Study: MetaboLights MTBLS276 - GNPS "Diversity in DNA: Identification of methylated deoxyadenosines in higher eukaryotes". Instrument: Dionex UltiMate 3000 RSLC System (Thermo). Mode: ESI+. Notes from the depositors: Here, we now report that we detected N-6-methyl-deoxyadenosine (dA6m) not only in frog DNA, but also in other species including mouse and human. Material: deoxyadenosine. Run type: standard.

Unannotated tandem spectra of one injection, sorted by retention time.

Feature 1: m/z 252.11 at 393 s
(59.049, 99) (104.070, 59) (111.044, 47) (123.081, 46) (125.060, 32) (136.062, 43)
(137.096, 32) (146.081, 43) (182.032, 33) (188.023, 52) (193.086, 41) (193.123, 34)
(195.101, 58) (206.034, 56) (210.027, 69) (211.977, 100) (217.122, 31) (235.133, 43)

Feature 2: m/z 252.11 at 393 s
(59.049, 91) (104.070, 64) (109.101, 34) (111.044, 57) (123.080, 56) (136.062, 31)
(146.081, 55) (175.112, 31) (182.032, 45) (187.028, 35) (188.023, 42) (193.086, 36)
(195.102, 77) (206.034, 48) (210.026, 84) (211.977, 100) (229.075, 36) (235.132, 47)

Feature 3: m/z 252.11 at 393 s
(59.049, 96) (101.060, 34) (104.070, 73) (111.044, 57) (113.060, 33) (123.080, 60)
(136.062, 44) (146.081, 54) (175.112, 35) (182.031, 64) (188.022, 59) (193.085, 48)
(193.122, 33) (195.101, 57) (206.033, 66) (210.026, 100) (211.977, 100) (235.133, 39)

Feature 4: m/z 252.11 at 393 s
(59.049, 81) (104.070, 72) (111.044, 51) (123.081, 59) (136.062, 40) (146.081, 53)
(148.077, 38) (182.032, 48) (188.023, 64) (193.084, 49) (193.122, 42) (195.101, 70)
(206.033, 59) (210.026, 100) (210.969, 38) (211.977, 82) (229.075, 40) (235.133, 41)

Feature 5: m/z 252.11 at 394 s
(59.049, 75) (101.060, 30) (104.070, 72) (111.044, 55) (123.041, 31) (123.080, 52)
(136.062, 48) (146.081, 46) (182.031, 61) (188.023, 51) (193.085, 42) (193.123, 30)
(195.101, 54) (206.034, 58) (210.026, 100) (211.977, 84) (229.075, 51) (235.133, 50)

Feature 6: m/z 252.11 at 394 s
(59.049, 72) (104.071, 64) (111.044, 56) (113.060, 29) (123.080, 52) (136.062, 26)
(146.081, 50) (182.032, 39) (188.023, 42) (193.085, 55) (195.101, 53) (206.034, 59)
(210.026, 100) (210.969, 34) (211.977, 93) (229.075, 39) (233.116, 27) (235.133, 35)

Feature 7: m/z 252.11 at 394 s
(59.049, 100) (104.071, 61) (111.044, 59) (113.060, 44) (123.081, 74) (136.062, 37)
(146.081, 44) (175.112, 31) (182.031, 42) (188.023, 44) (193.085, 40) (193.122, 38)
(195.101, 60) (206.034, 65) (210.026, 70) (211.977, 87) (229.075, 40) (235.133, 40)

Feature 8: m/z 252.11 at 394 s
(59.049, 81) (104.070, 54) (111.044, 45) (113.060, 39) (123.080, 52) (146.081, 52)
(182.032, 46) (188.023, 40) (193.085, 40) (193.122, 37) (195.101, 75) (197.117, 29)
(206.033, 54) (210.027, 78) (210.969, 28) (211.977, 100) (229.075, 41) (235.133, 31)

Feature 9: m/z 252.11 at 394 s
(59.049, 67) (101.060, 32) (104.071, 65) (111.044, 67) (123.041, 28) (123.081, 68)
(136.061, 41) (146.081, 45) (182.032, 36) (188.023, 41) (193.085, 54) (193.122, 41)
(195.102, 62) (206.034, 57) (210.027, 64) (210.969, 35) (211.977, 100) (229.075, 39)

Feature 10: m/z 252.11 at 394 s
(59.049, 100) (101.060, 41) (104.071, 60) (111.044, 49) (123.081, 68) (136.062, 33)
(146.081, 50) (182.032, 66) (188.023, 56) (193.085, 67) (193.122, 44) (195.101, 67)
(206.033, 56) (210.027, 100) (210.969, 35) (211.977, 99) (229.074, 55) (235.132, 40)

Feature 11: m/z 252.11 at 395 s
(59.049, 77) (104.071, 78) (111.044, 40) (113.060, 38) (123.042, 35) (123.080, 58)
(146.081, 41) (182.032, 40) (187.028, 35) (188.023, 53) (193.085, 56) (193.123, 39)
(195.101, 54) (206.033, 56) (210.026, 100) (210.969, 18) (211.977, 68) (229.075, 41)

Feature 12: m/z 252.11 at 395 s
(59.049, 81) (104.071, 55) (111.044, 51) (113.060, 27) (123.080, 65) (136.062, 35)
(146.081, 49) (149.097, 18) (182.032, 41) (188.023, 49) (193.085, 36) (193.122, 29)
(195.101, 52) (206.034, 49) (210.026, 78) (211.977, 100) (229.073, 60) (235.132, 36)

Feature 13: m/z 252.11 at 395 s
(59.049, 100) (104.071, 63) (111.044, 43) (111.081, 33) (113.059, 41) (123.081, 56)
(136.062, 46) (146.081, 50) (182.031, 51) (188.023, 50) (193.085, 60) (193.123, 38)
(195.102, 53) (206.033, 68) (210.026, 90) (210.970, 32) (211.977, 90) (229.075, 55)

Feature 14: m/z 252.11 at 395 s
(59.049, 96) (104.071, 71) (111.044, 61) (123.080, 46) (125.060, 35) (136.062, 37)
(146.081, 51) (175.112, 35) (182.031, 48) (188.024, 52) (193.085, 38) (195.101, 77)
(206.033, 73) (210.026, 75) (210.969, 39) (211.977, 100) (229.075, 63) (235.133, 48)

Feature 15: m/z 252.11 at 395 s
(59.049, 81) (104.071, 42) (111.044, 39) (113.060, 30) (123.080, 38) (146.081, 41)
(175.112, 27) (182.032, 37) (188.023, 42) (193.085, 40) (193.123, 35) (195.101, 52)
(206.034, 44) (210.026, 71) (210.970, 28) (211.977, 100) (229.075, 40) (235.132, 36)

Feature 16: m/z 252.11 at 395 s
(59.049, 100) (101.059, 41) (104.071, 68) (111.044, 50) (113.060, 56) (123.080, 78)
(136.062, 36) (146.081, 48) (182.032, 56) (188.023, 53) (193.085, 39) (195.101, 59)
(206.033, 74) (210.026, 97) (211.977, 96) (229.075, 69) (233.116, 35) (235.132, 46)

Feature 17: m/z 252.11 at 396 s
(59.049, 100) (101.060, 38) (104.071, 81) (111.044, 66) (113.060, 53) (123.080, 66)
(146.081, 60) (182.031, 67) (188.022, 81) (193.085, 42) (193.122, 48) (195.101, 77)
(206.034, 66) (210.026, 82) (211.977, 82) (229.074, 53) (233.117, 43) (235.132, 41)

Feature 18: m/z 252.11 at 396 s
(59.049, 81) (104.070, 60) (111.044, 49) (113.060, 42) (123.080, 86) (136.062, 39)
(146.082, 58) (182.032, 54) (188.023, 65) (193.085, 40) (193.123, 47) (195.102, 77)
(206.033, 44) (210.026, 75) (211.977, 100) (229.074, 63) (233.117, 52) (235.132, 52)

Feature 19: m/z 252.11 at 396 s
(59.049, 96) (104.070, 86) (111.044, 60) (113.060, 55) (123.080, 57) (136.062, 45)
(146.081, 33) (175.112, 36) (182.031, 43) (188.022, 60) (193.085, 36) (193.123, 48)
(195.101, 86) (206.034, 42) (210.027, 82) (211.977, 100) (229.074, 71) (235.132, 51)

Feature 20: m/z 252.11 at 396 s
(59.049, 100) (104.071, 49) (111.044, 44) (113.060, 45) (123.080, 58) (136.061, 32)
(146.081, 39) (162.948, 30) (182.032, 38) (188.023, 41) (193.085, 45) (195.102, 66)
(206.034, 47) (210.026, 74) (211.977, 100) (229.075, 55) (233.117, 42) (235.133, 28)

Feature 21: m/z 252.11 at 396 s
(59.049, 72) (104.071, 53) (111.044, 62) (113.060, 70) (123.042, 33) (123.080, 72)
(136.062, 36) (146.081, 42) (182.032, 43) (193.085, 42) (195.102, 79) (206.034, 50)
(210.026, 74) (210.970, 34) (211.977, 100) (229.074, 42) (233.117, 36) (235.132, 37)

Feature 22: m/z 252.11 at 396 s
(59.049, 69) (104.070, 48) (111.044, 56) (113.060, 74) (123.042, 36) (123.080, 69)
(146.081, 45) (182.032, 41) (188.023, 29) (193.085, 40) (193.122, 36) (195.101, 59)
(206.033, 40) (210.026, 62) (211.977, 100) (229.074, 61) (233.117, 43) (235.133, 47)

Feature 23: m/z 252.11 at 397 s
(59.049, 87) (104.070, 65) (111.044, 93) (113.060, 49) (123.042, 35) (123.080, 94)
(136.061, 35) (146.081, 49) (182.031, 47) (188.023, 51) (193.085, 47) (193.122, 50)
(195.101, 100) (206.034, 63) (210.027, 88) (211.977, 95) (229.074, 69) (233.117, 62)

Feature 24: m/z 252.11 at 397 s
(59.049, 97) (104.070, 66) (111.044, 100) (113.060, 84) (123.041, 42) (123.080, 97)
(136.062, 42) (146.081, 54) (182.032, 41) (188.022, 74) (193.086, 50) (193.123, 37)
(195.101, 89) (206.034, 72) (210.027, 91) (211.977, 98) (229.075, 70) (233.117, 74)

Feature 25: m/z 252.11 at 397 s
(59.049, 73) (104.071, 51) (109.065, 34) (111.044, 100) (113.060, 40) (123.081, 96)
(136.062, 38) (146.081, 41) (182.031, 72) (188.023, 55) (193.085, 40) (193.122, 44)
(195.101, 77) (206.034, 40) (210.026, 77) (211.977, 83) (229.074, 75) (233.116, 75)

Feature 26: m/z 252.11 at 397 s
(59.049, 69) (104.071, 42) (111.044, 100) (113.060, 47) (123.081, 71) (136.062, 29)
(146.081, 32) (148.078, 29) (182.032, 36) (188.022, 42) (193.085, 38) (193.123, 33)
(195.102, 64) (206.034, 47) (210.026, 75) (211.977, 80) (229.074, 62) (233.115, 52)

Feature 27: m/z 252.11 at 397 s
(59.049, 82) (104.071, 72) (111.044, 100) (113.060, 62) (123.042, 39) (123.080, 80)
(136.062, 44) (146.082, 51) (188.023, 46) (193.085, 37) (193.122, 49) (195.102, 89)
(206.034, 47) (210.026, 66) (211.977, 93) (229.074, 64) (233.116, 49) (235.132, 56)

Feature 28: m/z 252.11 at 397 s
(59.049, 73) (104.071, 55) (111.044, 100) (113.060, 67) (123.042, 37) (123.080, 89)
(146.081, 52) (182.032, 40) (188.023, 45) (193.085, 47) (193.123, 64) (195.102, 84)
(206.034, 52) (210.027, 63) (211.977, 97) (229.074, 67) (233.116, 81) (235.133, 40)

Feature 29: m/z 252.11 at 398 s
(59.049, 77) (104.071, 59) (111.044, 100) (113.060, 70) (123.042, 30) (123.080, 84)
(136.061, 45) (146.081, 32) (182.032, 39) (188.023, 36) (193.085, 30) (195.101, 69)
(206.034, 43) (210.026, 63) (211.977, 72) (229.074, 62) (233.116, 75) (235.133, 36)

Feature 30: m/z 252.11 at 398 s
(59.049, 61) (104.071, 58) (111.044, 100) (113.059, 36) (123.041, 29) (123.080, 60)
(136.062, 30) (146.081, 44) (182.032, 29) (188.022, 41) (193.122, 42) (195.102, 37)
(206.033, 41) (210.026, 53) (211.977, 79) (229.074, 52) (233.116, 54) (235.133, 37)

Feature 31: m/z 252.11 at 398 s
(59.049, 86) (104.071, 58) (111.044, 100) (113.059, 55) (123.041, 56) (123.080, 75)
(146.081, 57) (165.090, 47) (182.031, 40) (188.024, 50) (193.085, 56) (193.122, 52)
(195.101, 63) (206.033, 57) (210.026, 71) (211.976, 84) (229.074, 72) (233.116, 82)

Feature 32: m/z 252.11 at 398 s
(59.049, 100) (104.071, 65) (111.044, 95) (113.060, 38) (123.042, 49) (123.080, 96)
(182.032, 44) (188.023, 39) (189.128, 37) (193.085, 60) (193.122, 43) (195.101, 69)
(206.033, 69) (210.027, 71) (211.977, 94) (229.075, 67) (233.116, 69) (235.133, 48)

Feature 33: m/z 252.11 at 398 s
(59.049, 87) (104.071, 74) (111.044, 100) (123.080, 91) (146.081, 41) (165.090, 36)
(182.032, 50) (188.023, 49) (189.127, 39) (193.085, 49) (193.122, 65) (195.101, 43)
(206.034, 53) (210.026, 86) (210.969, 38) (211.977, 90) (229.074, 62) (233.116, 87)

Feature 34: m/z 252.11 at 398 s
(59.049, 92) (104.070, 74) (111.044, 91) (113.060, 44) (123.042, 40) (123.080, 79)
(136.062, 43) (175.112, 45) (188.023, 56) (193.086, 48) (193.123, 71) (195.101, 61)
(206.034, 45) (210.027, 82) (211.977, 100) (229.074, 58) (233.117, 48) (235.133, 53)

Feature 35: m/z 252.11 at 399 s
(59.049, 98) (104.071, 51) (111.044, 100) (113.060, 54) (123.042, 49) (123.080, 93)
(165.089, 39) (182.032, 41) (189.127, 37) (193.085, 54) (193.122, 60) (195.102, 52)
(206.034, 39) (210.026, 49) (211.977, 82) (217.122, 39) (229.074, 55) (233.117, 63)

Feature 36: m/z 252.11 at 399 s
(59.049, 100) (104.070, 81) (111.044, 88) (113.060, 43) (123.080, 93) (136.062, 46)
(146.081, 58) (165.089, 45) (175.112, 45) (182.032, 45) (193.085, 58) (193.122, 54)
(195.101, 52) (206.034, 52) (210.026, 80) (211.977, 91) (229.075, 63) (233.116, 86)

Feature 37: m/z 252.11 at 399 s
(59.049, 84) (104.070, 70) (111.044, 100) (113.060, 43) (123.041, 42) (123.080, 77)
(146.081, 57) (175.112, 38) (182.031, 60) (188.023, 63) (193.086, 56) (193.123, 61)
(195.101, 42) (206.034, 41) (210.026, 88) (211.977, 100) (229.075, 43) (233.116, 60)

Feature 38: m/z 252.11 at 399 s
(59.049, 63) (104.071, 72) (111.044, 97) (123.042, 49) (123.080, 64) (146.081, 42)
(175.112, 33) (182.032, 45) (188.023, 34) (193.085, 57) (193.122, 54) (195.101, 57)
(206.034, 46) (210.026, 73) (211.977, 100) (229.075, 41) (233.115, 51) (235.133, 37)

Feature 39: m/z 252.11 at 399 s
(59.049, 73) (104.071, 54) (111.044, 100) (113.060, 36) (123.042, 33) (123.080, 74)
(136.062, 40) (165.090, 34) (182.031, 44) (188.023, 35) (193.122, 44) (195.102, 44)
(206.034, 40) (210.026, 66) (211.977, 76) (229.074, 52) (233.115, 56) (235.133, 47)

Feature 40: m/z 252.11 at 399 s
(59.049, 80) (104.071, 67) (111.044, 100) (123.042, 54) (123.080, 91) (136.062, 39)
(146.081, 41) (165.089, 32) (175.112, 42) (182.032, 44) (188.023, 41) (193.122, 58)
(195.101, 71) (206.034, 52) (210.026, 95) (211.976, 99) (233.116, 75) (235.133, 43)

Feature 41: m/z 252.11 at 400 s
(59.049, 86) (104.071, 64) (107.085, 37) (111.044, 77) (113.060, 43) (123.080, 88)
(136.062, 41) (146.081, 55) (182.032, 38) (188.023, 41) (193.122, 66) (195.101, 67)
(206.033, 58) (210.027, 62) (211.977, 100) (229.075, 44) (233.117, 46) (235.133, 51)

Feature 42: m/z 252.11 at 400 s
(59.049, 85) (104.071, 76) (111.044, 74) (113.060, 39) (123.041, 50) (123.080, 58)
(136.062, 41) (146.081, 43) (182.031, 38) (193.085, 46) (193.122, 65) (195.101, 69)
(206.034, 44) (210.027, 75) (211.977, 100) (229.074, 37) (233.117, 44) (235.133, 39)

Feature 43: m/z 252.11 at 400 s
(59.049, 87) (104.071, 66) (111.044, 100) (123.041, 49) (123.080, 72) (146.081, 45)
(175.112, 46) (182.032, 34) (188.023, 41) (193.085, 33) (193.122, 34) (195.101, 52)
(206.034, 46) (210.026, 80) (211.977, 95) (229.075, 32) (233.117, 38) (235.133, 32)

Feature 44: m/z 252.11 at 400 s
(59.049, 71) (104.070, 53) (111.044, 83) (113.060, 47) (123.042, 48) (123.080, 79)
(131.049, 34) (146.081, 51) (182.031, 35) (188.023, 37) (193.123, 56) (195.101, 60)
(206.033, 51) (210.027, 77) (210.970, 33) (211.977, 100) (229.075, 37) (233.117, 36)

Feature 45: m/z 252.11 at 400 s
(59.049, 80) (104.071, 77) (111.044, 94) (113.059, 55) (121.101, 37) (123.042, 45)
(123.080, 78) (146.081, 43) (182.032, 44) (188.023, 57) (189.127, 38) (193.085, 60)
(193.122, 40) (195.101, 76) (206.034, 50) (210.026, 71) (211.977, 100) (233.118, 42)

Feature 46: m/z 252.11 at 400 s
(59.049, 80) (104.071, 69) (111.044, 100) (113.059, 38) (123.042, 44) (123.080, 85)
(136.062, 41) (146.081, 46) (175.112, 42) (177.090, 36) (182.032, 43) (188.023, 54)
(193.085, 37) (193.122, 46) (195.101, 78) (206.034, 40) (210.027, 70) (211.977, 92)

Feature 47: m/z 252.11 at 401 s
(59.049, 91) (104.071, 71) (111.044, 67) (113.060, 48) (123.042, 41) (123.080, 98)
(146.081, 45) (175.112, 46) (177.091, 40) (188.023, 44) (193.085, 43) (193.123, 60)
(195.101, 59) (206.033, 53) (210.026, 88) (211.978, 100) (233.117, 41) (235.133, 39)

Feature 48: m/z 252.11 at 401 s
(59.049, 95) (104.070, 69) (111.044, 66) (113.060, 38) (123.042, 66) (123.080, 76)
(146.081, 45) (177.091, 44) (182.031, 50) (188.023, 41) (193.085, 41) (193.122, 48)
(195.102, 66) (206.033, 52) (210.026, 83) (211.977, 100) (235.096, 35) (235.133, 57)

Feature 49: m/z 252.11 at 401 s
(59.049, 78) (104.070, 64) (111.044, 61) (113.060, 48) (123.041, 67) (123.080, 70)
(136.062, 37) (146.081, 51) (175.112, 38) (188.023, 45) (193.085, 39) (193.122, 55)
(195.101, 81) (206.034, 47) (210.026, 67) (211.977, 100) (233.117, 37) (235.133, 40)

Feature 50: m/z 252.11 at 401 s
(59.049, 95) (104.071, 84) (111.044, 90) (113.060, 55) (123.042, 67) (123.080, 86)
(136.062, 44) (146.081, 60) (182.031, 45) (188.023, 71) (193.085, 52) (195.102, 60)
(206.034, 56) (210.026, 79) (211.977, 100) (233.117, 48) (235.096, 41) (235.133, 53)

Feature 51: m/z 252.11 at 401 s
(59.049, 89) (104.070, 89) (111.044, 88) (113.060, 50) (123.042, 69) (123.080, 93)
(136.062, 58) (146.081, 82) (175.112, 60) (182.033, 49) (188.023, 48) (193.086, 55)
(193.123, 57) (195.101, 98) (206.034, 59) (210.026, 100) (211.977, 99) (235.133, 52)

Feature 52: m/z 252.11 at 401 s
(59.049, 68) (104.071, 53) (111.044, 38) (113.060, 39) (123.041, 54) (123.081, 56)
(136.062, 28) (146.081, 33) (182.032, 28) (188.023, 40) (193.085, 44) (193.122, 40)
(195.101, 44) (206.034, 45) (210.026, 69) (211.977, 100) (217.123, 29) (235.096, 27)

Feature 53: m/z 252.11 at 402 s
(59.049, 94) (104.071, 82) (111.044, 50) (113.060, 51) (123.042, 71) (123.081, 74)
(136.062, 43) (146.081, 66) (177.091, 35) (182.031, 44) (188.023, 47) (193.085, 40)
(193.123, 53) (195.102, 54) (206.034, 51) (210.026, 84) (210.969, 42) (211.977, 100)

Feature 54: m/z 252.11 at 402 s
(59.049, 98) (104.070, 43) (111.044, 37) (113.060, 67) (123.042, 64) (123.081, 67)
(125.060, 41) (146.081, 57) (177.091, 33) (182.032, 39) (188.023, 41) (193.085, 41)
(193.122, 49) (195.101, 53) (206.034, 47) (210.026, 59) (211.977, 100) (235.132, 36)

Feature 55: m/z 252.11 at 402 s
(59.049, 80) (104.071, 60) (111.044, 40) (113.060, 58) (123.042, 69) (123.080, 70)
(146.081, 54) (175.112, 36) (177.091, 31) (182.032, 33) (188.023, 49) (193.085, 39)
(193.122, 43) (195.101, 43) (206.033, 46) (210.027, 81) (211.977, 100) (235.133, 42)

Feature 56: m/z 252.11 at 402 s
(59.049, 89) (104.071, 79) (111.044, 55) (113.060, 66) (123.042, 81) (123.080, 100)
(136.062, 47) (146.081, 56) (182.032, 44) (188.023, 57) (193.085, 59) (193.122, 63)
(195.102, 69) (206.034, 67) (210.026, 67) (210.970, 46) (211.977, 100) (235.133, 44)

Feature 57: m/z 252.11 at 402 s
(59.049, 85) (104.071, 60) (109.065, 34) (111.044, 44) (113.059, 55) (123.042, 56)
(123.081, 82) (136.062, 43) (146.081, 55) (182.032, 46) (188.023, 44) (193.085, 38)
(193.123, 47) (195.101, 42) (206.034, 55) (210.027, 62) (211.977, 100) (235.133, 49)

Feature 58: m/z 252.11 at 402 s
(59.049, 99) (104.071, 81) (109.065, 32) (111.044, 38) (113.060, 67) (123.041, 82)
(123.080, 73) (146.081, 59) (175.112, 35) (182.032, 40) (188.023, 41) (193.086, 36)
(193.123, 42) (195.102, 56) (206.034, 54) (210.027, 76) (211.977, 100) (235.134, 60)

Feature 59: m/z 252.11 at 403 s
(59.049, 84) (104.071, 95) (111.044, 36) (113.060, 73) (121.101, 38) (123.041, 43)
(123.080, 83) (136.062, 57) (146.081, 46) (182.032, 43) (188.023, 55) (193.085, 44)
(193.122, 46) (195.102, 54) (206.033, 61) (210.027, 86) (211.977, 100) (235.132, 49)

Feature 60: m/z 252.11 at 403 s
(59.049, 81) (104.070, 71) (111.044, 41) (113.060, 100) (123.042, 63) (123.080, 86)
(136.062, 43) (146.081, 49) (175.111, 42) (182.032, 56) (188.023, 53) (189.127, 41)
(193.085, 41) (193.122, 60) (206.034, 44) (210.026, 86) (211.977, 93) (235.133, 64)
